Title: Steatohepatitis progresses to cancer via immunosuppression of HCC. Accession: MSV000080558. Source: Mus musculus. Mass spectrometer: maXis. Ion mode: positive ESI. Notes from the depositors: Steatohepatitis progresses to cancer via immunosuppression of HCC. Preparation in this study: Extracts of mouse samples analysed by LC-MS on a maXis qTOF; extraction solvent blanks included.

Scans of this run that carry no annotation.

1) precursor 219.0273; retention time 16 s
80.9469 7, 82.9433 7, 84.0708 9, 87.9764 18, 90.9768 8, 99.1024 7, 131.9734 6, 134.0173 5, 135.9804 10, 149.9938 168, 159.0125 9, 162.1111 13, 177.0571 13, 195.0197 6, 201.0104 7, 201.0361 7, 202.0185 10, 203.0544 11, 203.1139 16, 203.1400 5, 219.0276 1000

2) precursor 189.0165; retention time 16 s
85.0853 39, 96.9205 29, 100.0749 63, 117.1038 47, 120.0040 78, 122.9232 172, 130.0509 34, 130.0810 43, 131.0831 36, 142.0345 44, 143.9914 32, 146.0711 32, 170.1378 40, 171.1486 92, 172.1522 43, 173.0717 19, 189.0174 1000

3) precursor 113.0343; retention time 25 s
102.9719 79, 113.0336 1000

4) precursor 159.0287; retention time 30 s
100.0643 73, 113.9626 87, 116.9808 83, 118.9652 77, 125.0060 57, 131.9599 90, 134.9978 63, 141.0563 87, 141.9607 103, 142.1251 103, 149.0106 83, 159.0293 1000

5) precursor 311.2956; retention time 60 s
83.0551 88, 83.0821 75, 84.0530 68, 99.0818 83, 107.0859 120, 109.1005 150, 111.1151 158, 121.0997 137, 123.1167 188, 125.0940 135, 129.1286 70, 145.0473 66, 150.1302 68, 151.1457 111, 163.1481 107, 164.1599 115, 165.1274 120, 166.0874 83, 168.1406 83, 179.1439 75, 213.1244 66, 224.0463 88, 235.0079 68, 245.2247 154, 247.2112 68, 247.2453 340, 248.2452 68, 263.2407 239, 265.2520 387, 266.2531 75, 277.1823 90, 285.2835 92, 294.1203 77, 309.1542 156, 309.2790 130, 311.2999 1000

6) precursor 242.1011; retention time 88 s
84.9554 102, 92.0548 93, 95.0359 122, 114.0640 78, 117.0571 224, 120.0718 88, 125.0419 107, 127.0503 517, 129.1038 278, 131.0034 141, 136.9713 146, 139.9937 185, 140.9858 137, 142.9554 156, 149.0125 122, 153.0833 190, 155.9699 132, 164.0799 156, 164.9820 102, 166.0480 146, 168.0862 151, 169.0604 93, 173.9936 190, 175.0761 122, 179.0387 117, 180.0403 102, 195.0830 122, 205.1987 200, 206.0385 122, 206.0993 122, 210.1430 132, 218.9894 161, 221.1519 151, 224.0876 117, 240.1404 132, 242.0998 1000

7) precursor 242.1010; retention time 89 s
127.0492 425, 131.0043 68, 146.9193 37, 149.0127 104, 152.0944 73, 161.1310 65, 171.1482 68, 173.9864 180, 179.1243 54, 182.1021 76, 184.9504 65, 188.0009 82, 198.9854 48, 201.0148 51, 203.0563 48, 205.1033 48, 206.1196 76, 211.9306 73, 214.9335 79, 223.0072 54, 224.0959 107, 225.1176 87, 226.1077 70, 232.1244 90, 235.1447 70, 242.0989 1000

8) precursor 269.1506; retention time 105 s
101.0601 122, 110.0755 102, 120.0520 75, 120.0828 91, 128.0752 118, 135.0914 73, 149.0701 68, 152.0604 112, 153.0504 71, 153.1038 87, 165.0970 79, 166.0871 108, 168.0714 154, 169.0974 280, 173.0952 77, 179.1556 66, 186.1072 68, 193.0971 85, 204.1272 66, 206.1517 100, 209.0277 68, 211.1449 178, 222.1143 149, 222.1374 77, 224.1271 139, 233.0928 71, 234.1224 100, 243.1733 73, 250.0834 68, 250.1110 102, 251.0978 85, 252.1122 68, 253.1341 75, 263.1715 85, 267.0979 81, 269.1519 1000

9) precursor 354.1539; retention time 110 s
84.0792 271, 120.0809 424, 129.1004 133, 130.0324 249, 130.0482 119, 136.0721 111, 147.0571 632, 147.0776 215, 164.0783 107, 166.0521 148, 170.0652 131, 177.1019 123, 183.1130 126, 186.0666 128, 191.0979 109, 205.0815 162, 209.0925 116, 217.1018 121, 219.1467 160, 221.0565 213, 224.0912 835, 261.1627 111, 263.0843 104, 279.0771 196, 293.1157 104, 311.1344 104, 316.1370 104, 319.1335 123, 334.1451 138, 336.1422 283, 338.1144 107, 343.1768 111, 350.1767 123, 352.1472 385, 352.1962 332, 354.1563 1000

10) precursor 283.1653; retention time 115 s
84.0790 69, 85.0263 57, 111.1198 36, 115.0443 35, 116.0682 56, 130.0858 39, 137.0440 32, 149.0586 33, 156.0797 38, 164.0703 40, 181.0709 34, 182.0919 41, 183.1128 233, 184.1169 79, 192.9973 34, 205.0961 34, 218.1184 35, 221.1289 35, 233.0901 47, 235.1134 38, 236.1117 38, 239.1455 49, 240.0762 38, 240.1700 36, 254.0524 33, 257.0541 36, 257.2520 39, 261.0391 35, 264.1205 48, 264.1703 45, 265.1542 49, 268.1336 46, 274.1006 52, 281.1503 39, 283.1670 1000

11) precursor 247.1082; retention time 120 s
85.0036 125, 86.0238 161, 96.0790 125, 110.0594 153, 112.1119 145, 116.0766 165, 129.0649 181, 130.0708 137, 133.0281 129, 144.0897 137, 146.0613 210, 155.0265 177, 156.0786 444, 158.0878 153, 160.0073 129, 161.0872 129, 162.1022 145, 174.1178 137, 178.0662 141, 184.0699 177, 186.0924 129, 188.0735 226, 189.0585 137, 194.1467 194, 195.0255 133, 203.0869 185, 206.0921 153, 212.0827 169, 218.7766 145, 225.0973 169, 230.0561 169, 230.0807 149, 237.0903 165, 237.1073 157, 238.1259 157, 247.1082 1000

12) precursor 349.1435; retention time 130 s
84.0784 457, 86.0963 1000, 87.1014 290, 104.0559 377, 114.0638 572, 143.0829 369, 144.0646 290, 150.0600 348, 181.1304 384, 188.0710 413, 188.0958 384, 200.0948 312, 214.1342 312, 221.1033 348, 250.1433 326, 253.9893 312, 257.0963 333, 259.1230 319, 283.1001 333, 286.1379 384, 289.0949 377, 293.1098 290, 302.1520 297, 317.1407 283, 321.1763 348, 324.1859 399, 331.0292 283, 331.1352 761, 332.1036 348, 333.1421 297, 333.2309 406, 340.2034 348, 347.1436 449, 347.1771 761, 347.2408 384, 349.1448 768

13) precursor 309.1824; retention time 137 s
84.0795 779, 85.0663 361, 85.1020 372, 97.1002 756, 99.0445 395, 116.0704 581, 120.0827 825, 124.8529 454, 132.1003 372, 133.1060 407, 141.1293 372, 147.1167 465, 152.0758 581, 153.0766 384, 156.0698 663, 158.0555 372, 178.0804 372, 182.0935 419, 193.1376 384, 197.0870 361, 201.0254 361, 208.1292 791, 209.1282 663, 243.1083 395, 263.2495 407, 264.1241 407, 266.1429 384, 268.1636 384, 271.0880 372, 290.1088 512, 290.1666 709, 293.1486 384, 302.1596 372, 303.0182 419, 307.1321 535, 307.1651 1000

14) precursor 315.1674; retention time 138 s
83.9510 73, 86.0953 80, 111.0612 62, 114.0657 1000, 115.0668 66, 118.0664 57, 129.1019 57, 150.0543 97, 164.1064 101, 185.0506 58, 199.0695 66, 208.0993 249, 210.1130 115, 218.1188 64, 236.0928 245, 237.1015 57, 239.1044 53, 250.1086 111, 253.1175 310, 255.1300 69, 260.0910 149, 267.0993 91, 277.1147 54, 278.1044 378, 279.1069 64, 295.0998 54, 295.1267 103, 297.0862 56, 297.1227 72, 297.1595 73, 299.0906 74, 299.1801 82, 305.1245 77, 313.1356 225, 313.1685 123, 315.1668 508

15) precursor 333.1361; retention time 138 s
86.0950 475, 116.0680 532, 120.0804 949, 123.0444 1000, 129.1026 475, 133.9463 342, 138.0645 399, 149.0613 588, 150.1002 247, 152.0771 285, 156.0773 266, 161.0072 380, 173.0628 291, 185.1293 487, 187.0725 266, 187.1369 279, 188.0699 595, 191.1187 399, 203.0837 247, 206.0834 380, 213.1578 304, 215.1381 392, 219.1340 316, 235.1088 462, 240.0796 380, 256.1402 260, 261.1620 633, 297.1123 722, 298.1227 392, 301.1638 260, 305.1801 247, 315.1133 329, 315.2275 260, 331.1315 437, 331.1508 570, 333.1405 424

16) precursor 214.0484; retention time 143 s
84.9593 55, 103.0543 60, 111.0808 48, 116.0683 63, 126.0315 48, 128.0512 103, 131.0721 53, 134.0615 68, 145.1312 50, 149.1115 43, 158.0814 75, 167.0723 58, 167.1580 38, 168.0820 60, 170.0779 58, 175.1059 70, 178.1185 53, 181.0797 78, 182.1016 60, 185.0091 73, 190.0751 88, 191.0888 93, 192.0655 80, 195.1077 45, 197.0815 103, 202.1390 60, 203.0984 68, 214.0489 1000

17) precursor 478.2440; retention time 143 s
81.0708 62, 120.0786 43, 128.0482 54, 146.0605 541, 148.0711 63, 156.0787 60, 159.0972 48, 175.0809 87, 175.1124 58, 192.0664 1000, 193.0704 168, 193.1214 57, 201.1219 46, 204.0034 43, 205.0950 42, 222.0836 40, 247.0698 39, 248.1141 45, 251.1112 49, 255.0721 54, 268.1309 43, 269.1802 245, 312.1685 40, 344.1848 54, 370.6664 45, 381.6845 42, 383.1425 40, 433.1617 44, 438.1586 57, 473.0822 39, 474.2731 49, 475.1793 76, 475.2216 64, 475.2513 58, 476.2362 120, 476.2677 64

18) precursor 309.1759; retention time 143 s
84.0778 1000, 94.0751 471, 118.0899 441, 125.0379 515, 127.0730 426, 127.1118 456, 135.0615 544, 150.0591 441, 156.0748 676, 162.0197 441, 163.0837 530, 175.1228 456, 192.0642 530, 192.0799 515, 201.1200 794, 209.1289 823, 218.1210 809, 221.0928 515, 221.1719 574, 228.1266 471, 246.1561 441, 247.0606 515, 251.1310 588, 255.2198 441, 256.1425 691, 262.1286 500, 263.0819 426, 264.2188 426, 276.1490 426, 285.1642 412, 294.2125 456, 300.1723 412, 300.2092 471, 301.1525 794, 307.0849 530, 307.1520 750

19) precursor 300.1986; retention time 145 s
79.0323 126, 86.0958 157, 116.0680 433, 120.0811 126, 124.0749 134, 125.0919 126, 140.1079 130, 148.0706 161, 156.1057 249, 157.1039 134, 159.0927 199, 159.1187 153, 165.1105 146, 170.0622 142, 173.0986 146, 188.0684 318, 193.1432 138, 202.1137 142, 211.1216 226, 216.1280 134, 221.0789 149, 227.1225 142, 230.1294 176, 239.1244 134, 250.1624 142, 263.0964 184, 265.1463 130, 272.1701 172, 276.1126 138, 281.0987 330, 283.1097 291, 285.1251 586, 293.1790 249, 293.8124 142, 298.1048 157, 300.1991 1000

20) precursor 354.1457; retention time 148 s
81.0337 106, 85.0828 144, 86.0963 133, 88.0368 97, 130.0639 181, 136.0763 181, 150.0559 200, 152.0727 364, 159.1113 114, 163.0913 161, 166.0890 139, 187.0821 97, 187.1100 239, 197.0965 133, 201.1070 94, 214.1112 108, 229.1026 97, 237.0919 153, 250.1107 153, 251.1526 136, 271.1794 114, 282.1336 117, 286.0520 103, 291.2067 136, 292.1434 211, 293.1272 150, 308.2552 117, 309.2209 108, 310.1544 319, 319.1326 119, 336.1440 103, 337.1069 97, 349.2429 106, 352.1433 283, 352.2113 253, 354.1461 1000

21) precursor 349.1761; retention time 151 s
84.0786 249, 116.0692 463, 120.0346 215, 120.0795 474, 123.0460 266, 130.0672 429, 136.0768 418, 145.0656 209, 147.0424 333, 149.0560 283, 161.0993 288, 191.0179 192, 191.0718 322, 192.9863 243, 204.8332 209, 208.0986 299, 214.1039 350, 224.1005 220, 227.0742 254, 249.1255 1000, 252.1213 192, 271.1793 192, 278.1584 215, 303.1418 232, 304.1476 232, 316.6953 192, 325.6743 277, 332.1682 271, 333.1333 503, 334.1773 254, 334.7076 203, 341.1688 198, 347.1194 362, 347.1655 627, 347.2105 215, 347.2591 203

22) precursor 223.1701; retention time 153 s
79.0527 304, 81.0693 354, 93.0742 683, 95.0855 962, 105.0727 266, 107.0825 595, 109.0663 279, 109.1005 1000, 119.0842 304, 122.0618 367, 123.1194 646, 130.0787 354, 132.0824 291, 135.0933 291, 140.9625 456, 149.0064 291, 149.0845 582, 157.0757 329, 158.0579 430, 161.1380 279, 163.1114 418, 163.1448 721, 164.0975 468, 170.0237 405, 171.0551 266, 177.0183 430, 177.0410 279, 177.8961 291, 183.9869 354, 188.0718 316, 195.0663 721, 197.1308 405, 198.0820 456, 199.0300 354, 213.0527 342, 213.0878 291

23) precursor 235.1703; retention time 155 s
86.0965 88, 98.9723 88, 100.1093 67, 105.0684 73, 107.0849 146, 111.0873 135, 117.0739 102, 119.0870 143, 123.1180 172, 133.0983 73, 135.1174 96, 142.0783 67, 145.0667 137, 146.0939 94, 151.1158 67, 159.0839 70, 160.0597 88, 161.0642 146, 165.0888 88, 165.1437 96, 166.0922 79, 173.1329 73, 173.1558 88, 175.1154 67, 175.1477 137, 177.0304 76, 183.1062 117, 188.0706 85, 189.1384 73, 192.0695 96, 194.0661 70, 196.1767 88, 202.0227 88, 212.0494 67, 217.1068 73, 235.1716 1000

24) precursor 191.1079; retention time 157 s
84.0789 72, 98.9768 114, 111.0415 72, 117.0728 72, 119.0846 228, 120.0779 121, 121.0991 76, 130.0770 72, 131.0375 69, 131.0844 86, 135.0874 86, 135.1168 214, 140.9820 131, 145.1012 231, 146.0147 52, 146.0570 86, 153.0102 62, 155.0894 110, 160.0308 79, 160.8351 179, 161.0597 169, 162.0401 76, 163.0812 114, 163.1151 345, 164.0226 62, 164.1156 224, 165.0981 76, 167.9741 55, 170.1123 114, 173.1086 114, 174.0574 86, 175.8795 72, 181.0958 155, 189.0719 83, 191.1078 1000

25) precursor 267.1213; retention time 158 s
107.0864 34, 120.0827 24, 121.0638 40, 123.0788 32, 128.0677 26, 132.0775 26, 135.0333 23, 136.0776 25, 137.1007 27, 139.0786 25, 148.1207 39, 150.1211 21, 157.0929 21, 164.0698 27, 176.1127 21, 177.0156 54, 179.1070 26, 183.0896 23, 195.0603 26, 211.1030 24, 214.9893 30, 218.7614 27, 219.0573 21, 227.1299 26, 239.1567 61, 244.0255 23, 247.0541 26, 248.1887 21, 248.2487 21, 250.0729 21, 257.1382 22, 260.0398 21, 260.1211 21, 265.1048 51, 267.1195 1000

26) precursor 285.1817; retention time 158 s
81.0718 32, 109.0256 21, 120.0826 17, 122.0957 44, 124.1118 28, 136.0785 24, 137.0514 23, 139.0831 18, 150.0953 21, 158.0739 16, 163.1521 19, 168.1017 17, 183.0943 21, 184.0944 22, 190.1160 19, 193.0768 22, 195.1408 25, 197.1187 39, 202.1060 22, 218.1503 31, 219.0936 20, 219.2134 17, 221.1525 20, 222.1493 28, 224.1727 16, 225.1203 28, 239.1146 16, 239.1765 92, 247.9901 17, 251.1639 19, 256.1287 16, 258.0626 18, 267.1631 21, 269.1230 17, 269.1744 118, 285.1819 1000

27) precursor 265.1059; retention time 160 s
119.0596 21, 120.0803 60, 130.0920 22, 139.0835 22, 140.0537 21, 156.0860 27, 165.0617 24, 167.0900 46, 168.0789 28, 170.0993 20, 171.1221 22, 174.0970 22, 176.1098 28, 179.1102 20, 185.8388 28, 188.0690 44, 188.1050 20, 193.0857 41, 193.1323 25, 202.0501 24, 202.1343 25, 214.0888 22, 215.0894 22, 216.0860 23, 218.0813 20, 218.1170 20, 228.1207 27, 229.1136 23, 229.1437 24, 232.0980 26, 242.0747 26, 245.1233 20, 247.1292 22, 265.1062 1000

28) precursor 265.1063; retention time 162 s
82.0688 106, 102.0897 83, 104.0749 94, 113.9615 78, 129.0748 100, 129.1012 72, 145.0673 69, 150.0928 69, 162.0564 100, 166.0828 89, 166.1244 75, 169.9434 103, 170.1118 78, 171.0554 67, 171.1182 189, 173.0264 86, 192.0088 92, 202.1591 69, 203.0715 133, 206.0789 83, 222.0995 97, 224.0395 108, 224.0650 83, 224.1142 114, 227.1073 119, 233.1017 111, 234.1446 100, 241.0220 78, 243.0576 67, 243.1893 69, 246.0020 81, 249.0401 72, 249.1134 86, 261.1164 86, 263.1666 78, 265.1050 1000

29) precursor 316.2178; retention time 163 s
84.0783 164, 107.0492 78, 112.0731 88, 117.0736 80, 130.0868 358, 155.1029 67, 157.1329 117, 159.0932 193, 172.1109 164, 179.1082 75, 185.1306 224, 201.1267 65, 210.0981 94, 211.1913 75, 216.0761 67, 243.1466 73, 245.1827 96, 247.1686 65, 256.1314 69, 263.0945 65, 268.1134 65, 271.1221 99, 273.1618 92, 288.0912 63, 298.1502 63, 298.2022 80, 299.0985 109, 299.1575 80, 301.1570 136, 306.6867 67, 309.1740 71, 310.3261 73, 313.3481 86, 314.1158 115, 314.2094 889, 316.2134 1000

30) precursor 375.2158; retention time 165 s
84.0804 698, 86.0987 290, 116.0687 176, 120.0797 267, 130.0876 347, 132.1073 198, 136.0847 164, 140.1103 168, 147.1136 183, 167.0849 176, 185.1290 275, 195.1829 172, 197.1302 164, 200.1267 355, 209.1361 183, 211.1249 233, 227.1810 233, 228.0939 221, 233.1686 294, 243.1318 794, 256.0492 256, 258.0746 282, 261.1557 355, 305.1894 218, 309.2215 447, 327.0819 176, 329.1659 195, 331.0688 187, 350.1698 176, 355.2202 1000, 356.1745 233, 356.2240 870, 366.6978 179, 373.1766 496, 373.2388 611, 375.2214 855

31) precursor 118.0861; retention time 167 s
106.0193 115, 118.0875 1000

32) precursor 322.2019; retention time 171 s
81.0713 131, 84.0780 109, 101.0593 214, 107.0897 142, 110.0681 206, 126.0916 259, 141.1046 109, 149.0625 172, 159.0792 112, 165.0721 131, 167.0563 135, 170.1114 150, 171.1467 112, 176.1508 183, 181.1366 116, 182.0831 217, 183.0843 161, 189.1667 120, 190.1409 157, 192.0639 157, 197.1255 120, 204.1387 333, 211.0768 303, 225.0895 120, 227.1330 120, 246.0423 124, 248.1265 124, 250.1094 169, 272.1585 217, 278.1525 127, 302.1624 112, 303.1072 120, 304.0910 124, 320.1864 180, 320.2313 131, 322.2028 1000

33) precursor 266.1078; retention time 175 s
74.9798 92, 83.0922 95, 97.0649 72, 109.0825 124, 120.0821 118, 120.0961 98, 121.0660 69, 133.0989 75, 140.0299 66, 147.8317 95, 151.0800 126, 165.1408 89, 167.0730 66, 174.0398 101, 176.1507 83, 177.0045 86, 177.1501 95, 180.1214 86, 182.0493 333, 183.0564 195, 186.0806 86, 190.0289 78, 194.1284 132, 195.1229 72, 198.0924 80, 199.0684 89, 207.0889 95, 225.0946 80, 227.1458 103, 233.0762 69, 234.1089 95, 248.1041 126, 248.1332 69, 249.1555 98, 257.1739 103, 266.1071 1000

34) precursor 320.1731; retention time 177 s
86.1032 161, 130.0684 220, 132.0829 239, 133.0398 133, 136.0625 216, 142.0502 188, 146.0869 151, 148.0599 197, 153.0574 142, 154.0272 275, 159.0912 514, 160.1031 179, 163.0439 147, 167.0696 147, 175.1100 271, 198.1219 138, 204.1249 1000, 205.1234 161, 208.1041 147, 215.0697 183, 250.9820 142, 254.1576 133, 272.1778 138, 273.0515 193, 273.1232 147, 274.1871 271, 278.1302 188, 281.1568 156, 285.0621 165, 295.0845 147, 299.1771 133, 301.1564 372, 303.1205 133, 318.1898 211, 318.2302 316, 320.1721 303

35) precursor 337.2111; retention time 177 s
86.0955 170, 101.0589 170, 115.0421 117, 120.0811 290, 132.1024 170, 147.0541 120, 149.0893 148, 163.0429 120, 175.1613 110, 181.0910 134, 185.1026 177, 193.1394 131, 204.1121 166, 205.0980 223, 213.0925 141, 215.1360 173, 220.0748 110, 231.0320 159, 235.1472 113, 237.1607 180, 246.2061 110, 254.1137 124, 260.9598 117, 263.0685 117, 271.0775 173, 275.0849 120, 276.0348 124, 286.1950 110, 299.2007 117, 305.8273 120, 306.6762 145, 310.0136 134, 319.1801 156, 329.1987 145, 335.1655 127, 337.2121 1000

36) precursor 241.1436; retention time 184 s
81.0679 106, 83.0863 102, 84.0800 72, 87.0442 128, 96.0854 123, 105.0433 77, 105.0680 106, 110.0648 115, 121.0616 60, 121.1043 94, 122.1043 85, 143.0620 89, 143.0848 106, 156.0775 208, 162.0970 115, 163.1103 102, 169.1244 72, 172.0179 128, 185.0432 89, 185.0843 77, 187.1119 106, 194.1200 136, 195.1175 72, 197.0907 72, 213.7925 179, 219.1246 64, 219.1445 153, 228.0818 89, 232.1404 89, 236.0871 106, 241.1449 1000

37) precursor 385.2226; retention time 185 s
86.0941 71, 87.0473 82, 121.1034 109, 128.0729 71, 136.0793 94, 139.0757 131, 143.0971 91, 144.0730 69, 148.0427 85, 164.9949 71, 195.1134 73, 205.1611 91, 216.0757 109, 227.0685 143, 231.0946 82, 235.1029 96, 245.0500 94, 281.1134 100, 283.0555 94, 315.9085 71, 316.1288 73, 322.1998 78, 328.1046 71, 329.1828 91, 336.1589 71, 346.1859 91, 347.1504 91, 347.1886 214, 349.1923 85, 360.0989 105, 365.2046 91, 366.1795 71, 366.8346 91, 383.1996 192, 383.6750 78, 385.2191 1000

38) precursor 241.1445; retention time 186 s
83.0859 467, 86.0947 533, 93.0691 489, 119.0170 578, 125.0285 800, 125.0968 533, 126.9512 444, 130.9983 555, 132.9582 555, 133.1003 533, 134.1004 467, 136.0791 400, 154.1318 511, 155.0023 578, 173.1634 622, 175.0379 533, 175.1194 511, 176.0666 755, 177.0070 489, 177.1319 511, 183.1761 467, 191.1167 667, 194.1550 511, 195.1254 1000, 199.0705 622, 206.0245 578, 207.1341 489, 208.1525 667, 219.0471 578, 220.0152 422, 222.1096 489, 223.0924 555, 223.1245 422, 226.2183 511, 230.9295 422, 233.0435 444

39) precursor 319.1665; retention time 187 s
98.0598 87, 106.0639 75, 115.0383 71, 129.1031 73, 130.0795 92, 153.0246 80, 162.0581 75, 164.0279 106, 167.0709 78, 170.0869 104, 182.1039 106, 189.0785 75, 212.1678 71, 213.1147 73, 218.1519 89, 227.0861 144, 229.1783 78, 231.1100 501, 241.1083 71, 242.1309 94, 246.1339 165, 247.1414 94, 255.1049 113, 257.1657 487, 268.1865 78, 298.1665 82, 300.2201 87, 300.6716 80, 301.1231 139, 301.1562 424, 301.2222 85, 302.1513 99, 312.1049 80, 315.1040 115, 317.0904 106, 319.1706 1000

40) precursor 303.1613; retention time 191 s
83.0578 139, 115.0020 131, 120.0801 197, 121.0667 201, 131.0616 148, 133.0637 1000, 140.9190 148, 145.0631 205, 147.0772 152, 148.0490 131, 157.0766 115, 170.1325 119, 173.0983 258, 179.1036 168, 183.0936 127, 185.0630 148, 186.1116 123, 189.0854 135, 191.1104 168, 193.1195 115, 214.0820 184, 217.0414 139, 239.1076 197, 240.1243 139, 241.1072 119, 248.1704 168, 263.1662 139, 267.1223 148, 270.1458 135, 280.2260 123, 281.0922 135, 285.0699 176, 285.8366 246, 293.1742 139, 296.1088 188, 301.0961 127
